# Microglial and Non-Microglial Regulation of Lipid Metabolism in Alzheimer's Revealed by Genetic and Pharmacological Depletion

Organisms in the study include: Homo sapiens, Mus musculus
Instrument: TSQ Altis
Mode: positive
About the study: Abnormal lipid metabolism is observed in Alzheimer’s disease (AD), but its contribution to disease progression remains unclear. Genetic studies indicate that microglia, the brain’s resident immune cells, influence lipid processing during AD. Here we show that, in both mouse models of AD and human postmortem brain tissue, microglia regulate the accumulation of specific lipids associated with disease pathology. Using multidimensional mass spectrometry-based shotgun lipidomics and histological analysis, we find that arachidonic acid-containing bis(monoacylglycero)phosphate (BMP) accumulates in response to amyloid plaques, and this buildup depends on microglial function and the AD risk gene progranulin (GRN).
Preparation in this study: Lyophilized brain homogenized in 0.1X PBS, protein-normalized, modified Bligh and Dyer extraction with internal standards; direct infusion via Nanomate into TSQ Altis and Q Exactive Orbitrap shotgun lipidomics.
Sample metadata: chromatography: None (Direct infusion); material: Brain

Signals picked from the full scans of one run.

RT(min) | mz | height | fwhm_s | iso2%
5.47 | 906.8 | 2.0e5 | 6 | -
5.47 | 622.0 | 1.9e5 | 32 | -
5.48 | 657.1 | 2.2e5 | 10 | -
5.48 | 731.9 | 2.2e5 | 25 | -
5.50 | 609.5 | 2.8e5 | 7 | -
5.50 | 662.3 | 2.7e5 | 15 | -
5.50 | 728.8 | 2.6e5 | 14 | -
5.50 | 670.9 | 1.8e5 | 8 | -
5.51 | 661.7 | 2.7e5 | 43 | -
5.51 | 688.3 | 2.6e5 | 22 | -
5.51 | 634.0 | 2.3e5 | 18 | -
5.51 | 721.6 | 2.3e5 | 26 | -
5.51 | 632.0 | 2.0e5 | 14 | -
5.52 | 649.0 | 2.6e5 | 29 | -
5.52 | 613.8 | 2.3e5 | 28 | -
5.52 | 934.1 | 2.1e5 | 15 | -
5.54 | 905.5 | 2.8e5 | 75 | -
5.54 | 659.9 | 2.5e5 | 19 | -
5.54 | 677.7 | 2.0e5 | 7 | -
5.54 | 715.8 | 1.8e5 | 18 | -
5.54 | 658.1 | 1.7e5 | 7 | -
5.54 | 959.9 | 1.5e5 | 6 | -
5.55 | 983.7 | 2.8e5 | 17 | -
5.55 | 690.8 | 2.6e5 | 42 | -
5.55 | 644.3 | 2.4e5 | 17 | -
5.55 | 967.4 | 2.2e5 | 283 | -
5.55 | 915.0 | 1.9e5 | 4 | -
5.55 | 949.8 | 1.6e5 | 7 | -
5.56 | 645.2 | 2.6e5 | 25 | -
5.56 | 917.0 | 2.5e5 | 11 | -
5.56 | 673.4 | 2.5e5 | 9 | -
5.56 | 708.2 | 2.5e5 | 7 | -
5.56 | 628.3 | 2.4e5 | 30 | -
5.56 | 881.9 | 1.6e5 | 6 | -
5.58 | 674.3 | 2.5e5 | 15 | -
5.58 | 634.5 | 2.1e5 | 35 | -
5.58 | 981.1 | 1.9e5 | 7 | -
5.59 | 613.2 | 2.6e5 | 24 | -
5.59 | 642.1 | 2.6e5 | 14 | -
5.59 | 610.6 | 2.5e5 | 6 | -
